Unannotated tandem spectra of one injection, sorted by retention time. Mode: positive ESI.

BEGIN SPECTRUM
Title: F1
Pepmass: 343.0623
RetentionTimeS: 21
M/Z         norm. int.
230.1577    17.2
229.1536    100.0
198.0702    3.5
196.0563    4.2
195.0744    3.6
183.0491    13.1
171.0825    3.2
170.0784    3.2
169.0615    3.2
169.0416    3.1
167.0550    6.4
167.0297    18.1
166.0848    7.3
153.0642    7.2
152.0662    4.4
150.0923    3.6
149.0776    3.2
148.0735    5.0
144.0991    3.0
142.0846    19.9
124.0734    3.1
114.0604    4.2
END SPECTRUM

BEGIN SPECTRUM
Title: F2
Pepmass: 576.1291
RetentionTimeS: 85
M/Z         norm. int.
416.0833    20.7
415.0802    76.3
398.0700    12.6
397.0696    52.2
383.0821    12.6
371.0913    7.7
358.0551    6.7
353.0779    8.3
345.1102    25.2
327.1003    35.9
309.0915    9.8
272.0421    26.6
255.0353    7.9
254.0326    100.0
237.0265    8.6
236.0218    66.7
228.0525    26.9
218.0116    54.5
210.0417    26.9
192.0331    36.0
180.0643    6.8
174.0208    33.3
END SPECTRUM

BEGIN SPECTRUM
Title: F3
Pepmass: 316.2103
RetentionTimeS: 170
M/Z         norm. int.
260.0896    3.2
237.1126    2.9
176.0708    7.3
149.0595    4.7
144.0974    5.5
134.9627    2.7
131.0662    3.0
130.0636    100.0
109.1001    4.5
98.9856     3.5
85.0275     28.5
END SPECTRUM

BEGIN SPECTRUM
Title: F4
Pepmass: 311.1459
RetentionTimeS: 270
M/Z         norm. int.
255.1580    27.7
253.1437    3.8
171.1373    8.2
157.0480    12.3
153.1257    12.5
144.1003    13.0
135.1160    3.9
107.0835    4.0
85.0275     100.0
END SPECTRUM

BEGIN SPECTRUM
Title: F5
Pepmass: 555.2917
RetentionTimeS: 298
M/Z         norm. int.
320.2281    35.0
319.2271    100.0
302.2188    15.8
301.2173    32.0
283.2047    6.5
274.2247    7.3
273.2199    76.9
256.2132    12.2
255.2105    47.6
181.0122    5.1
159.1161    5.5
149.1290    5.8
133.0988    7.7
123.0400    6.3
121.0995    7.8
121.0688    7.1
109.1006    6.3
85.0226     7.1
61.0398     15.0
END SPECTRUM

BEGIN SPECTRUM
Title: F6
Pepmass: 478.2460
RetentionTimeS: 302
M/Z         norm. int.
302.2180    16.6
285.1869    23.1
225.1842    7.2
208.1776    7.8
207.1728    49.0
190.1677    7.9
189.1613    40.5
166.1679    13.2
165.1624    100.0
163.1480    9.1
159.0263    6.7
149.1297    9.0
147.1169    9.1
141.0166    11.2
137.0952    11.6
123.1133    9.5
109.0996    21.7
103.0398    5.8
96.0851     6.3
95.0850     12.3
85.0260     8.8
81.0683     9.0
END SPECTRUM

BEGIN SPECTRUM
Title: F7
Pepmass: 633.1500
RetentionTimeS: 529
M/Z         norm. int.
633.1519    100.0
631.3380    1.4
373.0945    2.1
361.0203    2.7
358.0656    1.4
357.0670    5.5
356.0703    1.8
355.0681    2.9
301.0567    1.7
300.0573    1.5
299.0709    1.7
286.9976    1.4
286.0060    1.7
285.0137    1.7
281.1044    1.6
237.1061    1.5
225.0570    2.2
224.0639    1.8
223.0630    2.0
197.0706    1.8
183.0627    1.5
137.0584    2.1
END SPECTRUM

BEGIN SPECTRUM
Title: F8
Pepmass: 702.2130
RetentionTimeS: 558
M/Z         norm. int.
445.1155    8.1
429.0878    20.2
373.0950    10.8
371.1000    18.5
361.0258    7.7
360.0289    10.7
359.0289    38.1
357.0659    18.6
356.0704    36.5
355.0676    100.0
341.0139    14.0
301.0547    8.4
300.0628    7.4
299.0608    26.9
286.0095    11.3
285.0077    29.1
281.0499    19.2
266.9955    10.1
225.0441    15.3
224.0637    7.9
223.0618    42.4
167.0524    10.1
END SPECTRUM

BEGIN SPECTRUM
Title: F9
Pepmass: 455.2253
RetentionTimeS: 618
M/Z         norm. int.
453.2419    23.0
309.1249    29.6
267.1184    36.5
237.1122    53.2
210.0788    23.9
209.0741    58.3
197.0774    23.0
193.0799    29.3
181.0814    70.1
165.0512    27.0
137.0561    27.0
123.0389    100.0
121.0597    34.5
END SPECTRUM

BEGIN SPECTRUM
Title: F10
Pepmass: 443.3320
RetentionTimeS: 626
M/Z         norm. int.
443.3341    100.0
315.1765    6.2
283.1164    3.1
277.2180    3.1
277.1477    3.1
251.1273    3.2
211.0928    3.2
197.0767    3.4
193.0805    3.5
181.0826    5.3
179.0640    3.7
167.1086    3.2
165.0865    7.1
137.0552    6.3
124.0468    5.1
123.0392    11.7
114.0648    4.5
89.0567     3.1
END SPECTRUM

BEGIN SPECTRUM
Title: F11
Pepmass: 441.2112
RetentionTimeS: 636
M/Z         norm. int.
311.1513    40.8
295.1543    54.1
267.1157    41.9
251.1213    41.6
238.1142    46.3
237.1084    43.0
223.0952    36.0
209.0827    33.4
197.0760    65.8
195.0976    36.0
183.0611    46.3
181.0792    34.9
179.0684    35.7
177.0857    33.1
137.0560    70.9
133.0867    28.7
123.0406    100.0
121.0637    47.1
89.0588     30.2
END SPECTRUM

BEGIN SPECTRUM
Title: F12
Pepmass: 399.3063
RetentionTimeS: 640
M/Z         norm. int.
399.3065    100.0
397.2171    7.6
338.3409    5.4
271.1538    7.0
255.1198    9.3
249.1098    5.6
237.1062    7.9
211.0926    9.2
207.0948    5.5
181.0843    16.2
179.0658    6.8
163.0692    8.4
123.0403    13.2
121.0627    14.3
114.0643    6.3
109.0990    9.0
END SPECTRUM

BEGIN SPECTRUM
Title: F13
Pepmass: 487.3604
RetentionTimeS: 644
M/Z         norm. int.
487.3599    100.0
271.1175    4.6
249.1110    4.3
223.0911    4.7
211.0916    4.4
209.0764    7.3
195.0949    5.4
183.0595    4.6
181.0834    4.0
179.0688    6.1
137.0540    11.1
114.0622    5.9
95.0836     4.5
89.0572     4.9
END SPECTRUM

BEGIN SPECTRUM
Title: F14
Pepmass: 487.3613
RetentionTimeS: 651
M/Z         norm. int.
487.3592    100.0
359.2101    4.4
237.1056    4.3
209.0765    7.6
181.0827    5.9
137.0536    5.8
133.0824    5.5
123.0396    10.1
121.0588    5.9
END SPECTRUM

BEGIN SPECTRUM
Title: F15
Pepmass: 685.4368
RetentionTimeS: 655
M/Z         norm. int.
685.4361    100.0
END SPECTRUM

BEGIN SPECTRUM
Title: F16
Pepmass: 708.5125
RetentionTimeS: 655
M/Z         norm. int.
708.5105    28.7
687.4794    3.1
666.4619    2.1
665.4586    11.3
664.4603    50.8
663.4546    80.5
609.3955    7.8
608.3941    38.7
607.3923    100.0
553.3364    7.0
552.3323    40.1
551.3279    93.4
497.2675    5.1
496.2694    28.0
495.2654    84.9
440.2084    4.3
439.2018    19.3
383.1367    3.6
211.0905    2.4
197.0759    2.1
163.0729    2.4
137.0528    3.7
END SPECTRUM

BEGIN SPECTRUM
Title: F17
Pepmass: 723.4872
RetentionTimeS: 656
M/Z         norm. int.
687.4368    3.4
686.4417    31.3
685.4362    100.0
665.4648    1.6
664.4572    5.5
663.4553    11.3
609.3962    1.4
608.3945    7.3
607.3910    20.6
552.3335    6.5
551.3286    21.9
497.2677    1.1
496.2681    6.0
495.2646    15.6
439.2042    3.1
END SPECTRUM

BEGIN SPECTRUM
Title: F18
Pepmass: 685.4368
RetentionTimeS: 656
M/Z         norm. int.
685.4365    100.0
END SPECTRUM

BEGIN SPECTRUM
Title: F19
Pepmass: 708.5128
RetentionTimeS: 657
M/Z         norm. int.
708.5102    21.8
687.4738    3.3
665.4567    7.2
664.4583    44.1
663.4537    88.6
609.3935    6.1
608.3946    32.2
607.3920    95.1
553.3346    6.5
552.3337    32.3
551.3289    100.0
497.2682    6.0
496.2686    20.7
495.2644    82.1
440.2021    2.2
439.2069    11.9
383.1449    4.0
347.1830    2.2
295.1491    3.1
237.1084    2.0
197.0761    3.8
123.0384    3.6
END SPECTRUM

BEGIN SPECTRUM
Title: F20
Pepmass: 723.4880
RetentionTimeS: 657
M/Z         norm. int.
721.5098    1.1
687.4473    3.4
686.4400    29.4
685.4382    100.0
665.4580    1.0
664.4581    5.0
663.4539    12.0
609.4017    1.9
608.3989    6.1
607.3914    17.0
552.3357    4.7
551.3290    16.6
496.2709    5.9
495.2642    14.3
439.1988    2.0
END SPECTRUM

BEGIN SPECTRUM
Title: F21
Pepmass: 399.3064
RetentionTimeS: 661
M/Z         norm. int.
399.3077    100.0
255.1224    5.4
209.0791    14.6
197.0800    6.3
123.0395    8.0
121.0640    7.8
END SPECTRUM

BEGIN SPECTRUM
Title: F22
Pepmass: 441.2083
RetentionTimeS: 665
M/Z         norm. int.
439.2254    36.1
381.1944    26.1
293.1325    44.8
267.1190    36.1
251.1231    43.2
237.1111    100.0
209.0770    35.5
197.0761    26.1
195.0965    56.8
193.0818    42.6
181.0807    25.8
179.0645    48.4
177.0865    25.2
149.0914    31.0
137.0539    25.2
123.0404    96.1
121.0606    39.4
89.0596     35.2
END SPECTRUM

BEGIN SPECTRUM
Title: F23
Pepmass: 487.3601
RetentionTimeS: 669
M/Z         norm. int.
487.3587    100.0
485.3657    4.5
485.2344    5.5
417.2118    5.4
239.0849    6.0
209.0735    11.1
179.1045    4.4
END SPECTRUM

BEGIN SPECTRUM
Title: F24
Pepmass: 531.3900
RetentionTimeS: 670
M/Z         norm. int.
531.3877    100.0
529.4654    4.8
529.4147    4.5
313.1602    4.7
311.1399    4.2
307.1476    5.3
255.1161    4.7
237.1082    4.0
211.0890    4.2
209.0778    5.5
197.0790    11.2
193.0844    5.7
181.0841    6.1
137.0568    4.1
123.0394    10.7
END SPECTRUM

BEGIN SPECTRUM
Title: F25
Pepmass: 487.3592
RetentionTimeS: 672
M/Z         norm. int.
487.3608    100.0
485.3541    6.3
267.1142    4.1
239.0907    4.9
237.1096    4.6
223.0918    4.1
211.0882    3.9
197.0755    5.0
181.0810    14.8
179.0699    4.4
123.0412    6.6
END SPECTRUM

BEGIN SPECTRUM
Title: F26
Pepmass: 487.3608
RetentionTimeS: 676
M/Z         norm. int.
487.3593    100.0
223.0900    8.2
209.0778    14.0
197.0787    8.7
193.0827    5.2
183.0619    5.1
181.0831    3.8
179.0670    5.5
165.0519    4.1
123.0414    25.0
END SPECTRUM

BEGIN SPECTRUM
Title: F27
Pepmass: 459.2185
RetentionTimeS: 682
M/Z         norm. int.
457.3484    100.0
235.1278    5.1
197.0741    7.3
195.0953    10.2
137.0564    7.8
123.0389    15.0
END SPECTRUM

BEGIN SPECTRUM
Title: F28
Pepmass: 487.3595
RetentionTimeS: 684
M/Z         norm. int.
487.3608    100.0
271.1029    3.8
255.1212    3.8
239.1266    5.3
237.1054    3.9
209.0796    5.9
197.0759    5.2
181.0826    7.3
123.0406    10.5
END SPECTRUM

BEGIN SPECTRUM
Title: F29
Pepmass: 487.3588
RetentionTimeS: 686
M/Z         norm. int.
487.3597    100.0
281.1345    4.1
267.1187    4.0
255.1194    3.6
209.0723    4.9
197.0768    7.3
181.0824    9.4
137.0547    3.6
123.0402    12.1
END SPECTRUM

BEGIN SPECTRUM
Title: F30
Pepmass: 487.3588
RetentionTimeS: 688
M/Z         norm. int.
487.3580    100.0
485.3499    5.4
485.2449    4.0
267.1188    3.7
211.0925    4.1
207.0989    6.5
197.0735    3.9
137.0545    5.9
123.0405    7.8
END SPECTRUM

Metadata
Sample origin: Homo sapiens
Acquired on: maXis
Study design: Human urine from 10 individuals was aliquoted in biological triplicates and stored under five different conditions. The study compares how storage method affects the urine metabolome.
This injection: material: urine; treatment: storage in freezer for 3 months
Dataset: Urine Storage Study 5.16.22
MassIVE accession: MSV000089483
